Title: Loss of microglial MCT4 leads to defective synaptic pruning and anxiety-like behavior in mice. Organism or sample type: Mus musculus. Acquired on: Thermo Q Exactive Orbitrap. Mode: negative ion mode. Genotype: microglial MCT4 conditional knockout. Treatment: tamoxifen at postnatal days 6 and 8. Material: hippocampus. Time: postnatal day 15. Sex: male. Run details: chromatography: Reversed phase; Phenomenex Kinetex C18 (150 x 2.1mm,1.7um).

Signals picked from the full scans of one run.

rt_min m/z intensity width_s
2.29 143.035 4.8e4 3
2.29 95.024 4.7e4 2
2.29 107.011 4.5e4 2
2.29 103.016 4.3e4 2
2.29 65.997 4.3e4 2
2.29 170.046 4.1e4 3
2.29 155.035 4.0e4 5
2.29 119.024 4.0e4 3
2.29 89.013 3.9e4 2
2.29 146.035 3.9e4 3
2.29 144.019 3.7e4 4
2.29 123.030 3.7e4 2
2.29 109.003 3.6e4 2
2.29 105.044 3.6e4 6
2.29 68.013 3.3e4 5
2.29 156.030 3.2e4 3
2.29 82.028 3.1e4 15
2.29 138.030 2.9e4 2
2.29 149.046 2.9e4 4
2.29 119.035 2.9e4 3
2.29 121.998 2.8e4 2
2.29 142.015 2.8e4 3
2.29 96.008 2.8e4 2
2.29 123.019 2.7e4 2
2.29 182.046 2.6e4 4
2.29 133.998 2.6e4 2
2.29 136.014 2.5e4 5
2.29 98.023 2.5e4 3
2.29 186.041 2.5e4 4
2.29 184.062 2.4e4 4
2.29 130.027 2.4e4 3
2.29 111.018 2.4e4 2
2.29 121.014 2.4e4 2
2.29 158.035 2.1e4 4
2.29 171.030 2.0e4 4
2.29 188.057 1.8e4 4
2.29 157.014 1.8e4 4
2.29 128.011 1.8e4 3
2.29 168.030 1.7e4 5
2.29 121.003 1.7e4 3
2.29 79.016 1.7e4 2
2.29 135.019 1.7e4 3
2.29 144.030 1.6e4 4
2.29 79.029 1.6e4 3
2.29 144.043 1.6e4 4
2.29 175.025 1.6e4 5
2.29 75.007 1.5e4 2
2.29 148.014 1.5e4 4
2.29 149.009 1.5e4 2
2.29 132.030 1.5e4 5
2.29 114.008 1.5e4 4
2.29 174.077 1.4e4 5
2.29 185.046 1.4e4 5
2.29 104.011 1.4e4 4
2.29 162.041 1.4e4 2
2.29 151.025 1.3e4 3
2.29 183.030 1.3e4 7
2.29 184.025 1.3e4 6
2.29 140.024 1.3e4 6
2.29 161.009 1.3e4 5
2.29 94.040 1.2e4 5
2.29 160.025 1.2e4 5
2.29 98.011 1.2e4 5
2.29 183.067 1.2e4 14
2.29 72.992 1.2e4 3
2.29 99.990 1.2e4 3
2.29 158.010 1.1e4 15
2.29 146.022 1.1e4 3
2.29 96.019 1.1e4 4
2.29 404.292 1.1e4 32
2.29 181.051 1.0e4 9
2.29 166.015 9.9e3 3
2.29 210.078 9.8e3 14
2.29 128.024 9.4e3 2
2.29 214.073 9.3e3 4
2.29 194.046 9.2e3 4
2.29 223.073 9.2e3 4
2.29 105.032 9.1e3 3
2.29 189.041 8.7e3 6
2.29 152.045 8.2e3 3
2.29 202.036 8.1e3 3
2.29 178.061 8.0e3 5
2.29 115.029 7.4e3 4
2.29 158.054 6.8e3 6
2.29 160.038 6.7e3 5
2.29 207.042 6.3e3 3
2.29 119.047 6.2e3 5
2.29 199.037 6.2e3 5
2.29 112.998 6.1e3 7
2.29 149.034 6.0e3 4
2.29 227.068 5.9e3 13
2.29 239.068 5.9e3 4
2.29 100.014 5.7e3 4
2.29 191.056 5.1e3 4
2.29 114.018 5.0e3 7
2.30 279.233 4.6e3 4
2.31 789.527 2.1e4 30
2.31 446.242 1.9e4 14
2.31 405.304 1.5e4 33
2.31 373.277 1.1e4 20
2.31 429.213 6.5e3 15
2.31 597.367 6.3e3 26
2.31 539.325 5.6e3 10
2.31 149.993 4.6e3 10
2.32 425.185 5.5e4 27
2.32 389.330 2.4e4 12
2.32 449.294 2.2e4 17
2.32 299.259 1.9e4 3
2.32 375.318 9.0e3 59
2.32 113.034 5.1e3 5
2.32 389.253 4.9e3 31
2.33 119.060 9.7e3 11
2.33 368.218 6.3e3 29
2.33 307.202 4.5e3 10
2.33 298.247 4.4e3 7
2.33 229.108 4.0e3 3
2.34 445.238 6.5e4 15
2.34 470.260 4.2e4 14
2.34 347.262 6.6e3 37
2.34 509.261 4.7e3 12
2.34 381.260 4.1e3 13
2.34 521.219 5.0e3 19
2.34 472.258 3.6e3 3
2.35 119.035 9.9e3 2
2.35 271.228 6.1e3 2
2.36 225.185 6.5e4 2
2.36 687.578 1.9e4 19
2.36 795.518 1.2e4 3
2.36 406.306 5.3e3 6
2.36 125.899 5.0e3 6
2.36 389.357 3.9e3 8
2.36 541.333 3.8e3 4
2.36 127.075 3.7e3 5
2.36 135.044 3.4e3 3
2.37 520.393 3.1e4 17
2.37 769.502 2.4e4 3
2.37 471.263 1.3e4 15
2.37 480.309 1.2e4 17
2.37 128.011 8.6e3 4
2.37 521.389 6.5e3 22
2.37 807.516 5.7e3 3
2.37 876.574 3.9e3 13
2.37 93.824 3.7e3 17
2.37 159.938 3.6e3 5
2.38 273.134 4.4e3 8
2.39 524.278 4.3e4 4
2.39 608.526 5.9e3 8
2.39 787.511 3.3e3 6
2.40 239.059 7.0e4 2
2.40 93.008 3.8e4 3
2.40 301.217 2.6e4 2
2.40 165.040 2.3e4 3
2.40 185.057 4.5e3 5
2.41 120.043 4.0e3 4
2.41 405.286 3.3e3 8
2.41 788.522 3.8e4 30
2.41 554.346 3.1e4 17
2.41 738.508 2.9e4 19
2.41 423.273 1.6e4 2
2.41 119.035 1.1e4 3
2.41 375.268 1.0e4 36
2.41 125.898 7.3e3 11
2.41 256.236 6.2e3 34
2.41 468.234 4.3e3 7
2.41 226.996 4.0e3 9
2.41 101.059 3.8e3 8
2.42 762.507 5.8e4 27
2.42 764.523 5.7e4 19
2.42 213.185 4.6e4 2
2.42 437.290 4.3e4 2
2.42 297.243 2.3e4 3
2.42 124.006 1.9e4 22
2.42 622.541 1.4e4 8
2.42 540.330 1.3e4 15
2.42 392.320 1.1e4 54
2.42 598.497 1.0e4 9
2.42 530.301 7.1e3 13
2.42 786.507 6.2e3 11
2.42 160.934 6.2e3 3
2.42 466.309 4.1e3 9
2.42 155.070 3.9e3 8
2.42 111.007 3.6e3 6
2.43 187.097 1.9e4 2
2.43 143.106 4.2e3 35
2.44 552.273 4.2e4 3
2.44 527.253 6.9e3 35
2.45 143.035 2.4e4 2
2.45 133.014 2.0e4 2
2.45 128.011 1.1e4 4
2.45 185.117 6.4e3 3
2.45 212.057 6.1e3 5
2.45 195.042 5.9e3 5
2.45 387.276 4.8e3 2
2.45 843.535 4.2e3 7
2.45 213.052 4.0e3 7
2.45 119.043 3.6e3 4
2.46 251.201 3.2e4 2
2.47 657.528 7.0e4 2
2.47 141.019 4.6e4 2
2.47 365.206 1.4e4 3
2.47 277.217 6.5e4 3
2.47 171.102 3.7e4 2
2.47 98.396 7.1e3 2
2.48 239.201 3.1e4 2
2.49 500.278 4.3e4 4
2.49 390.301 2.1e4 9
2.49 171.138 8.9e3 3
2.49 98.508 4.9e3 3
2.50 157.086 1.5e4 3
2.50 470.286 5.0e3 13
2.50 116.971 4.3e3 4
2.50 117.054 3.7e3 7
2.51 524.278 2.5e4 5
2.51 242.985 7.9e3 47
2.51 146.023 3.6e3 7
2.52 528.272 2.3e4 3
2.52 590.338 3.9e3 5
2.52 158.870 3.4e3 5
2.53 451.291 8.8e3 32
2.53 404.328 5.7e3 40
2.53 243.087 3.8e3 7
2.53 225.113 3.6e3 14
2.53 768.545 3.4e3 5
2.53 125.059 3.3e3 10
2.54 389.288 4.3e4 27
2.54 121.028 3.9e4 16
2.54 132.899 3.5e4 2
2.54 137.890 2.5e4 6
2.54 361.278 2.3e4 53
2.54 890.591 1.3e4 22
2.54 180.033 1.2e4 6
2.54 125.899 9.1e3 7
2.54 125.023 7.5e3 27
2.54 276.029 7.0e3 28
2.54 138.889 6.4e3 17
2.54 156.990 5.9e3 39
2.54 241.072 4.9e3 12
2.54 99.044 4.6e3 10
2.54 819.593 4.6e3 16
2.54 147.945 4.4e3 14
2.54 273.134 4.3e3 5
2.54 149.993 3.9e3 10
2.54 199.061 3.8e3 4
2.54 345.155 3.7e3 6
2.54 442.265 3.4e3 5
2.55 114.018 5.3e3 14
2.56 119.035 1.6e4 3
2.56 106.043 5.5e3 4
2.56 237.089 4.0e3 6
2.56 113.034 3.3e3 4
2.57 557.496 6.9e4 2
2.57 399.220 6.7e4 2
2.57 341.206 3.7e4 2
2.57 711.505 3.1e4 2
2.57 299.259 9.7e3 2
2.57 752.550 5.0e3 15
2.57 216.088 4.1e3 10
2.57 447.237 3.7e3 2
2.57 221.081 3.4e3 6
2.58 128.011 9.0e3 10
2.58 169.014 5.7e3 5
2.58 161.009 5.7e3 5
2.58 329.248 7.4e4 2
2.58 144.019 2.0e4 8
2.58 103.016 1.5e4 4
2.58 107.995 6.4e3 5
2.58 106.043 6.3e3 4
2.58 79.016 5.6e3 3
2.58 72.991 3.7e3 4
2.61 466.309 5.5e3 17
2.61 723.515 4.6e3 28
2.61 125.059 4.1e3 11
2.62 865.579 3.4e4 29
2.62 500.278 2.6e4 3
2.62 810.506 1.9e4 8
2.62 834.529 1.3e4 31
2.62 301.217 1.1e4 2
2.62 891.595 7.6e3 32
2.62 393.312 7.5e3 10
2.62 882.528 7.5e3 27
2.62 612.385 5.9e3 27
2.62 213.076 5.1e3 15
2.62 455.267 4.6e3 4
2.62 595.372 3.9e3 6
2.62 287.114 3.4e3 4
2.63 583.512 7.3e4 3
2.63 135.893 6.6e4 3
2.63 389.335 4.3e4 73
2.63 387.293 3.6e4 48
2.63 132.899 3.0e4 3
2.63 797.533 2.2e4 4
2.63 349.205 2.0e4 3
2.63 441.262 1.1e4 3
2.63 125.899 9.7e3 10
2.63 299.223 6.8e3 3
2.63 389.267 6.6e3 6
2.63 116.924 6.1e3 8
2.63 199.097 4.5e3 19
2.63 129.091 4.4e3 13
2.63 97.578 4.2e3 37
2.63 393.296 4.0e3 6
2.63 425.268 4.0e3 9
2.63 857.516 3.9e3 4
2.63 415.324 3.7e3 4
2.63 535.351 3.6e3 3
2.63 373.187 3.6e3 7
2.63 235.973 3.4e3 4
2.63 236.971 3.4e3 6
2.64 580.361 9.3e3 17
2.64 362.281 5.5e3 11
2.64 169.086 5.0e3 26
2.64 97.064 4.6e3 17
2.64 141.019 4.7e4 2
2.64 100.998 3.2e4 3
2.64 119.035 1.2e4 7
2.64 93.019 9.0e3 8
2.64 239.105 5.6e3 5
2.64 119.043 5.3e3 5
2.64 100.002 4.2e3 6
2.64 121.059 3.6e3 6
2.65 239.059 3.2e4 2
2.65 223.028 1.0e4 2
2.66 365.247 8.9e4 2
2.66 375.276 6.1e4 2
2.66 390.297 5.4e4 2
2.66 609.528 3.7e4 2
2.66 367.244 2.6e4 2
2.66 311.295 8.6e3 5
2.68 187.073 4.0e3 6
2.69 121.028 3.9e4 10
2.69 614.357 1.1e4 9
2.69 704.568 5.7e3 8
2.69 315.145 5.7e3 32
2.69 115.002 4.8e3 17
2.69 389.260 4.6e3 11
2.69 127.075 4.0e3 13
2.69 259.118 3.6e3 3
2.69 243.123 3.4e3 5
2.70 391.262 3.2e4 3
2.70 401.290 2.3e4 3
2.70 235.973 3.5e3 6
2.71 226.996 6.8e3 30
2.72 116.024 7.6e4 2
2.72 117.019 6.5e4 2
2.72 118.003 4.7e4 2
2.72 104.024 4.7e4 2
2.72 69.008 4.3e4 2
2.72 100.998 4.3e4 2
2.72 80.000 4.1e4 3
2.72 102.008 3.6e4 4
2.72 94.003 3.5e4 4
2.72 97.003 3.4e4 3
2.72 107.011 3.0e4 5
2.72 132.019 2.9e4 2
2.72 66.008 2.9e4 2
2.72 133.014 2.9e4 2
2.72 103.016 2.8e4 3
2.72 123.030 2.5e4 2
2.72 98.023 2.0e4 2
2.72 146.035 1.8e4 4
2.72 119.035 1.5e4 5
2.72 79.029 1.3e4 3
2.72 98.011 1.2e4 5
2.72 79.016 1.2e4 4
2.72 104.011 7.6e3 5
2.72 105.032 6.9e3 5
2.72 128.024 6.5e3 5
2.72 202.036 5.5e3 4
2.72 100.002 5.3e3 7
2.72 148.025 5.2e3 7
2.72 227.104 5.0e3 7
2.72 112.014 4.4e3 18
2.72 123.038 4.1e3 7
2.72 113.034 3.6e3 3
2.72 462.351 3.4e3 12
2.73 141.019 5.9e4 2
2.73 159.030 3.2e4 4
2.73 156.030 2.3e4 9
2.73 142.015 2.1e4 5
2.73 144.043 1.2e4 7
2.73 166.015 7.5e3 6
2.73 158.010 7.2e3 5
2.73 121.003 7.1e3 5
2.73 129.032 7.1e3 5
2.73 160.014 6.9e3 5
2.73 181.051 6.8e3 6
2.73 169.038 6.5e3 5
2.73 154.027 6.1e3 5
2.73 207.042 4.5e3 5
2.73 155.023 4.4e3 8
2.73 165.019 4.2e3 8
2.74 365.247 3.3e4 2
2.74 375.274 1.9e4 2
2.74 571.512 1.8e4 2
2.74 367.244 1.1e4 2
2.74 590.338 5.7e3 7
2.74 185.117 3.4e3 4
2.75 747.517 7.1e4 14
2.75 450.296 7.9e3 49
2.75 298.156 5.4e3 5
